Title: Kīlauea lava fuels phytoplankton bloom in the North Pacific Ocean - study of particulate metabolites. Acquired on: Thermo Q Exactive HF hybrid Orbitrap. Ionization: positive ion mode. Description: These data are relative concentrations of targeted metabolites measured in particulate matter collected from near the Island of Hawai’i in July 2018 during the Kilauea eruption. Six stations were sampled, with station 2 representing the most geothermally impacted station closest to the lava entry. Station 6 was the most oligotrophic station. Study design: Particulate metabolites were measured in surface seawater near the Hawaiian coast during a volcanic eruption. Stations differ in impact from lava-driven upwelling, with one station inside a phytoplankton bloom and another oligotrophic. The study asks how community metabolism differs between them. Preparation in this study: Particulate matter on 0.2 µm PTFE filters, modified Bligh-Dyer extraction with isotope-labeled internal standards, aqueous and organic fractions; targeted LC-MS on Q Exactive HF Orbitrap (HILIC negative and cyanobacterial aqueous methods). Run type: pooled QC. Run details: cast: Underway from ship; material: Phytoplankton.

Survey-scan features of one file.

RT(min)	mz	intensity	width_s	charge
5.13	188.563	1.4e5	3	-
5.13	245.138	8.8e4	2	-
5.14	227.128	4.4e4	3	-
5.15	123.046	7.2e4	1	-
5.15	102.042	3.6e4	14	-
5.15	155.060	3.8e4	2	-
5.17	156.991	3.3e5	5	-
5.17	171.102	6.6e4	37	-
5.17	99.014	6.3e4	3	-
5.17	309.112	4.6e4	3	-
5.17	169.977	6.4e5	498	-
5.17	195.081	1.7e5	6	-
5.17	268.086	5.4e4	3	-
5.20	111.021	8.7e5	14	-
5.20	318.181	5.3e4	3	-
5.20	98.014	3.4e4	32	-
5.21	327.010	7.1e4	3	-
5.22	95.050	7.9e5	60	-
5.22	222.578	4.9e4	5	-
5.22	141.983	9.2e4	41	-
5.22	99.014	6.4e4	13	-
5.22	222.576	5.8e4	16	-
5.23	274.090	3.6e4	11	-
5.23	170.469	5.6e4	2	-
5.24	111.538	4.3e4	12	-
5.24	315.095	4.0e4	36	-
5.24	105.070	3.6e4	28	-
5.25	188.563	2.1e5	18	-
5.25	185.117	4.3e4	5	-
5.26	186.019	3.4e4	80	-
5.28	156.991	3.5e5	4	-
5.28	198.001	4.2e4	50	-
5.29	222.577	5.2e4	2	-
5.29	112.520	3.6e4	2	-
5.30	153.127	3.7e4	59	-
5.31	433.248	4.7e4	3	-
5.32	184.133	6.7e4	2	-
5.32	185.117	3.6e4	3	-
5.32	123.046	8.5e4	4	-
5.33	111.021	8.8e5	10	-
5.33	156.991	3.7e5	15	-
5.34	150.085	1.9e5	3	1
5.35	149.060	2.5e5	4	-
5.35	233.078	9.7e4	3	-
5.35	211.096	8.2e4	4	-
5.36	185.117	3.7e4	3	-
5.36	172.996	3.6e4	4	-
5.36	111.538	3.5e4	8	-
5.37	112.037	3.4e4	4	-
5.40	123.046	7.8e4	1	-
5.41	317.150	5.2e4	3	-
5.42	123.046	8.5e4	4	-
5.42	463.230	6.2e4	3	1
5.42	214.986	4.3e4	9	-
5.42	151.092	8.4e4	4	-
5.42	172.995	3.6e4	10	-
5.44	318.181	5.0e4	2	-
5.45	111.021	7.1e5	1	-
5.45	99.014	5.2e4	4	-
5.45	147.066	4.0e4	3	-
5.46	272.997	5.1e4	169	-
5.46	111.538	3.9e4	4	-
5.48	185.117	3.8e4	15	-
5.49	123.046	9.0e4	2	-
5.49	363.228	4.2e4	2	-
5.50	99.014	5.2e4	3	-
5.50	111.538	3.5e4	8	-
5.51	197.020	4.3e4	40	-
5.56	214.986	4.6e4	7	-
5.56	197.020	3.9e4	6	-
5.56	99.014	4.9e4	2	-
5.56	104.107	3.4e4	41	-
5.57	222.577	4.5e4	4	-
5.58	188.563	1.5e5	4	-
5.58	193.127	1.5e5	4	-
5.58	148.106	1.1e5	4	-
5.58	156.991	3.4e5	2	-
5.58	184.003	1.3e5	461	-
5.59	147.100	5.2e4	4	-
5.60	111.538	3.9e4	7	-
5.61	99.014	6.1e4	4	-
5.61	435.260	6.2e4	2	-
5.61	119.085	3.3e4	5	-
5.62	339.158	1.0e5	3	-
5.62	296.141	4.8e4	2	-
5.63	340.165	3.9e4	3	-
5.63	123.046	9.1e4	3	-
5.64	197.020	4.5e4	2	-
5.67	296.971	1.7e5	264	-
5.67	141.984	1.0e5	5	-
5.67	249.095	8.3e4	2	-
5.67	171.102	4.8e4	19	-
5.67	197.020	4.0e4	2	-
5.68	102.043	4.4e4	19	-
5.68	111.538	4.7e4	7	-
5.69	222.575	5.5e4	25	-
5.69	456.259	3.5e4	2	-
5.70	102.026	4.0e4	6	-
5.70	371.225	3.8e4	2	-
5.70	119.085	3.5e4	3	-
5.70	197.020	4.9e4	5	-
5.71	123.046	1.0e5	1	-
5.73	479.287	5.5e4	2	-
5.73	99.014	6.1e4	5	-
5.73	207.124	4.0e4	11	-
5.74	111.021	8.5e5	6	-
5.75	112.520	4.1e4	4	-
5.76	141.984	8.4e4	1	-
5.76	161.006	4.5e4	290	-
5.77	102.043	4.5e4	13	-
5.78	112.520	4.1e4	3	-
5.78	156.991	3.5e5	3	-
5.78	188.563	1.7e5	6	-
5.78	123.046	9.7e4	1	-
5.78	185.117	3.6e4	6	-
5.79	197.020	4.7e4	5	-
5.79	239.128	3.4e4	21	-
5.80	102.026	4.8e4	70	-
5.81	188.563	1.4e5	2	-
5.81	123.046	8.8e4	1	-
5.81	487.219	8.2e4	3	-
5.83	111.021	8.5e5	3	-
5.85	111.023	3.8e4	3	-
5.87	171.102	4.8e4	29	-
5.88	156.991	3.9e5	5	-
5.89	148.106	4.3e4	4	-
5.89	213.149	4.0e4	2	-
5.89	207.143	7.1e4	2	-
5.90	123.046	1.2e5	6	-
5.90	174.999	4.0e4	17	-
5.90	90.009	3.8e4	11	-
5.90	137.988	2.0e5	377	-
5.90	141.984	1.3e5	12	-
5.90	302.914	7.2e4	56	-
5.90	111.538	5.3e4	6	-
5.90	254.986	3.5e4	2	-
5.91	156.991	5.1e5	10	-
5.91	144.043	1.4e5	334	-
5.91	293.999	1.1e5	11	-
5.91	312.943	1.1e5	59	-
5.91	185.965	8.7e4	5	-
5.91	173.960	5.7e4	205	-
5.91	203.931	5.3e4	4	-
5.91	274.090	3.9e4	12	-
5.91	226.991	3.5e4	7	-
5.91	160.984	3.4e4	29	-
5.91	188.563	2.1e5	5	-
5.91	244.957	1.2e5	5	-
5.91	99.014	8.6e4	9	-
5.91	196.550	6.9e4	14	-
5.91	246.954	6.8e4	6	-
5.91	119.086	3.7e4	15	-
5.92	218.211	6.9e4	57	-
5.92	185.117	3.5e4	9	-
5.93	195.050	3.5e4	5	-
5.94	197.020	4.6e4	2	-
5.94	205.017	3.4e4	12	-
5.94	150.128	3.4e4	57	-
5.94	297.188	8.7e4	3	-
5.94	111.538	4.0e4	4	-
5.94	214.983	3.5e4	55	-
5.96	172.995	3.6e4	5	-
5.96	190.058	3.5e4	27	-
5.96	442.259	1.8e5	3	1
5.97	216.096	8.9e4	104	-
5.97	222.575	6.0e4	24	-
5.97	112.520	3.8e4	6	-
5.98	453.344	2.1e5	2	1
5.98	102.042	4.4e4	14	-
5.99	99.014	6.7e4	3	-
5.99	111.538	4.3e4	3	-
6.00	103.034	3.9e4	34	-
6.02	141.984	9.3e4	7	-
6.04	151.075	3.4e4	93	-
6.04	111.538	4.0e4	2	-
6.05	188.563	2.0e5	3	-
6.05	185.117	3.9e4	6	-
6.06	99.014	6.1e4	6	-
6.07	123.046	1.3e5	8	-
6.07	264.117	5.7e4	3	-
6.07	207.124	1.3e5	4	-
6.07	352.166	4.5e4	2	-
6.10	188.563	1.7e5	3	-
6.11	123.046	1.2e5	5	-
6.11	443.283	4.1e4	2	-
6.11	337.857	3.6e4	32	-
6.11	169.009	8.7e4	144	-
6.13	111.538	3.8e4	4	-
6.13	126.956	3.4e4	5	-
6.16	111.021	9.1e5	4	-
6.16	156.991	3.8e5	7	1
6.17	222.575	5.8e4	13	-
6.17	197.020	4.6e4	2	-
6.18	397.189	4.0e4	2	-
6.18	123.046	1.4e5	2	-
6.19	99.014	5.0e4	3	-
6.20	111.021	8.7e5	3	-
6.20	141.984	9.1e4	11	-
6.20	112.520	3.7e4	9	-
6.20	156.991	3.6e5	10	-
